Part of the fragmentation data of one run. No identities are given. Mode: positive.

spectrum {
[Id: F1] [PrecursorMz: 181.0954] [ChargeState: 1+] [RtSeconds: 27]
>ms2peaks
(181.0942,100)
(155.9874,10)
(136.8959,9)
(153.0985,8)
(164.0666,5)
(134.8920,3)
(168.0677,2)
(84.0460,1)
}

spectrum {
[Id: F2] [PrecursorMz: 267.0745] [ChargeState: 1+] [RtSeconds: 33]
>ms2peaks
(267.0728,100)
(169.0934,72)
(176.0500,46)
(153.9973,43)
(175.0675,38)
(165.0538,37)
(242.1270,28)
(203.0781,26)
(175.8905,24)
(186.9234,22)
}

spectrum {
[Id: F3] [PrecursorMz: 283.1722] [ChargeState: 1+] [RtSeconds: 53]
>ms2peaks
(89.0602,100)
(159.9530,40)
(283.1691,30)
(226.9904,26)
(267.1086,24)
(221.1042,19)
(99.1145,19)
(140.0700,18)
(195.1752,18)
(177.1648,16)
}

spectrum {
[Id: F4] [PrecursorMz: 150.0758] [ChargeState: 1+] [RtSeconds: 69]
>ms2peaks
(150.0751,100)
(91.0557,72)
(69.0340,38)
(82.0405,23)
(124.0735,21)
(123.0628,16)
(83.0591,16)
(108.0496,15)
(58.0639,15)
(83.0490,11)
}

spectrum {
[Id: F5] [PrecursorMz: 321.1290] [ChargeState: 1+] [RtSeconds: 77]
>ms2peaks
(321.1308,100)
(278.0867,11)
(305.1201,9)
(206.1938,8)
(274.8957,7)
(264.1398,6)
(265.0952,4)
(91.0511,3)
}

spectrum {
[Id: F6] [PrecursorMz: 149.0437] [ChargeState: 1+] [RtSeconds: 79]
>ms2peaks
(149.0437,100)
(133.0138,80)
(134.0115,17)
(123.0802,14)
(135.0122,10)
(122.0760,8)
(73.0479,7)
(93.0682,6)
(92.8999,5)
(140.9593,5)
}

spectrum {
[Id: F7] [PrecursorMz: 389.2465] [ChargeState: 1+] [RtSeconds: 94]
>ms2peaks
(389.2502,100)
(120.0798,6)
(353.1864,5)
(161.0473,4)
(183.0994,4)
(195.0750,4)
(195.1627,4)
(372.2182,4)
(304.1239,3)
(194.0841,3)
}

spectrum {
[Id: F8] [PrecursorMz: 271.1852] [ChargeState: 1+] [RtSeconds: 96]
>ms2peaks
(58.0612,100)
(81.0675,80)
(271.1835,65)
(214.1345,56)
(99.0419,52)
(173.0425,52)
(160.0728,49)
(124.0863,47)
(114.0934,45)
(228.0981,44)
}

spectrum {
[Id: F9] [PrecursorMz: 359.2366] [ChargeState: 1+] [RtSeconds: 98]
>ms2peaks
(359.2378,100)
(83.0843,18)
(301.1007,7)
(228.0945,5)
(259.1696,5)
(115.0796,4)
(299.1237,4)
(343.2185,3)
(343.1470,3)
(303.1203,2)
}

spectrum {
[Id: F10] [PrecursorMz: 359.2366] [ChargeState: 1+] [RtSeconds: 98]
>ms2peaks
(359.2386,100)
(175.1515,10)
(179.1408,9)
(195.1333,8)
(163.1223,6)
(194.0904,5)
(201.1608,5)
(288.1281,5)
(121.0590,4)
(213.1460,4)
}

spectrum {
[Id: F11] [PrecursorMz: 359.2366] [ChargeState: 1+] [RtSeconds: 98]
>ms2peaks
(189.0709,100)
(259.1275,73)
(112.0709,67)
(155.0113,65)
(195.1077,64)
(109.1036,53)
(57.0665,50)
(121.0686,48)
(82.0339,41)
(84.0090,34)
}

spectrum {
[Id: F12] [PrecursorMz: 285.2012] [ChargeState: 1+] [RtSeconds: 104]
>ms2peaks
(285.2010,100)
(97.0999,25)
(270.1008,23)
(81.0689,23)
(165.1155,19)
(69.0721,17)
(169.1101,17)
(100.1176,16)
(247.1660,14)
(145.0183,13)
}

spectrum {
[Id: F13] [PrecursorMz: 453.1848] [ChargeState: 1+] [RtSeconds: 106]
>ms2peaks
(439.2791,100)
(221.0860,5)
(133.0355,5)
(86.9953,5)
(440.3014,4)
(89.0127,2)
(283.1300,2)
}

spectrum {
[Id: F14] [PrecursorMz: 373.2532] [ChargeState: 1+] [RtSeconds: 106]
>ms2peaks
(329.1934,100)
(360.1430,82)
(202.0327,75)
(215.0912,73)
(284.0498,67)
(186.9214,57)
(336.1535,48)
(319.1030,30)
(261.0660,29)
(259.0896,25)
}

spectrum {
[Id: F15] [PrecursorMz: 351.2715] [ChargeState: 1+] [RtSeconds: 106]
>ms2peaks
(195.0681,100)
(133.0333,52)
(83.0396,27)
(89.0134,18)
(196.0808,17)
(107.0167,14)
(281.0454,13)
(97.0524,13)
(111.0685,12)
(333.1976,10)
}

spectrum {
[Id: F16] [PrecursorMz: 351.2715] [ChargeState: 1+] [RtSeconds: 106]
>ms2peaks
(89.0121,100)
(83.0387,66)
(69.0238,38)
(133.0335,36)
(109.0539,19)
(57.0285,16)
(97.0541,16)
(177.0564,14)
(55.0141,12)
(209.0669,11)
}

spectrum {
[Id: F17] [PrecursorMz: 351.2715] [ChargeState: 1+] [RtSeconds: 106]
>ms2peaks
(83.0397,100)
(89.0127,93)
(55.0142,65)
(69.0230,42)
(70.0261,41)
(115.9861,28)
(98.0542,26)
(105.0203,25)
(81.0228,24)
(97.0476,21)
}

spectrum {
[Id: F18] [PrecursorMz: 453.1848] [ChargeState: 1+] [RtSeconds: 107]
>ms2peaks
(453.1891,100)
(437.2634,55)
(439.2829,45)
(283.1156,38)
(177.0555,31)
(59.0084,19)
(127.0603,16)
(435.2792,15)
(290.9865,14)
(133.0349,13)
}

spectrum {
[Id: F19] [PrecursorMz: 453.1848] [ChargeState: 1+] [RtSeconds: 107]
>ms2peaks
(89.0109,100)
(73.0228,40)
(57.0279,40)
(171.0628,37)
(138.0845,36)
(95.0353,29)
(139.0254,25)
(91.0110,24)
(137.0820,24)
(365.2410,22)
}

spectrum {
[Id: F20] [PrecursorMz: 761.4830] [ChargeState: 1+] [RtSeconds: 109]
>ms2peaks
(330.1205,100)
(509.2944,65)
(485.2596,43)
(209.0829,42)
(452.3476,41)
(618.0784,39)
}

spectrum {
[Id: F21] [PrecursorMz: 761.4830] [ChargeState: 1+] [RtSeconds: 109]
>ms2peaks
(699.4034,100)
(467.1072,57)
(276.1330,50)
(645.2665,47)
(140.0106,44)
(524.4373,41)
(745.4632,40)
(196.0704,37)
(386.8340,35)
(532.2422,28)
}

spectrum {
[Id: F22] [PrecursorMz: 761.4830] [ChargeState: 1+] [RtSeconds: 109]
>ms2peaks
(761.4718,100)
(59.0087,7)
(264.0783,5)
(475.2873,5)
(356.1406,4)
(716.4421,4)
(281.0977,4)
(585.3682,4)
(451.1927,3)
(434.1818,3)
}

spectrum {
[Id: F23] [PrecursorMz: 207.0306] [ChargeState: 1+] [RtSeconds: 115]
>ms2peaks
(207.0330,100)
(79.0545,12)
(193.1253,10)
(191.0009,8)
(192.9923,8)
(151.0343,8)
(181.0815,8)
(109.1008,7)
(162.9641,7)
(149.0875,6)
}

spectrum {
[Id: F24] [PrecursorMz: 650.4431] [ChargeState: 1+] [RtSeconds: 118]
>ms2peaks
(133.0804,100)
(615.6479,57)
(89.0402,44)
(161.1034,26)
(193.1446,25)
(633.6550,23)
(247.2037,16)
(616.6443,16)
(221.1668,16)
(333.3237,15)
}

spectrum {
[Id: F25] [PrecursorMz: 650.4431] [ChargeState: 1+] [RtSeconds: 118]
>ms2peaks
(177.1227,100)
(133.0804,95)
(89.0407,84)
(615.6373,75)
(616.6509,32)
(531.4990,30)
(289.2779,26)
(131.0619,22)
(309.2590,19)
(633.6700,18)
}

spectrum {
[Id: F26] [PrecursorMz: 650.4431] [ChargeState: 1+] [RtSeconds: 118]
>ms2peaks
(89.0406,100)
(133.0791,55)
(161.1005,22)
(133.0592,18)
(69.0460,17)
(147.0818,16)
(83.0638,15)
(289.2754,15)
(87.0226,14)
(245.2257,9)
}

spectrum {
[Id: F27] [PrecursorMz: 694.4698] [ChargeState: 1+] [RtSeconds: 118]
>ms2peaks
(89.0393,100)
(133.0800,75)
(659.6918,72)
(177.1226,66)
(660.6912,35)
(221.1675,27)
(175.1105,27)
(677.7139,23)
(131.0649,22)
(289.2758,19)
}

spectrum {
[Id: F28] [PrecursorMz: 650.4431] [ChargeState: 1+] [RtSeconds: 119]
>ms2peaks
(89.0362,100)
(69.0416,38)
(133.0768,37)
(133.0567,18)
(175.1162,17)
(87.0191,13)
(289.2711,11)
(121.0502,11)
(245.2249,11)
(161.0954,10)
}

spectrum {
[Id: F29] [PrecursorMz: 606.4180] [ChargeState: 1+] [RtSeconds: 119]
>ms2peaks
(133.0766,100)
(590.6129,63)
(89.0350,62)
(589.6021,58)
(572.5964,43)
(134.0788,39)
(571.6009,38)
(571.5839,38)
(175.1016,32)
(147.0747,28)
}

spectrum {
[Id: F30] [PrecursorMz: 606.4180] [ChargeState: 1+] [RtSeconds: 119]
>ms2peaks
(89.0369,100)
(133.0757,64)
(177.1181,62)
(571.5881,52)
(87.0198,50)
(289.2715,34)
(589.6088,27)
(271.2513,24)
(487.4471,24)
(572.5960,23)
}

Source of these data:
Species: Antarctic bacteria
Acquired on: Agilent QTOF
Study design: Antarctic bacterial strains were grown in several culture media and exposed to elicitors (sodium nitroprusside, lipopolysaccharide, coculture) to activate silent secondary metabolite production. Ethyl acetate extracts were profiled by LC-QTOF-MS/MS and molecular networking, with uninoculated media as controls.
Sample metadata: treatment: sodium nitroprusside (SNP)
Project: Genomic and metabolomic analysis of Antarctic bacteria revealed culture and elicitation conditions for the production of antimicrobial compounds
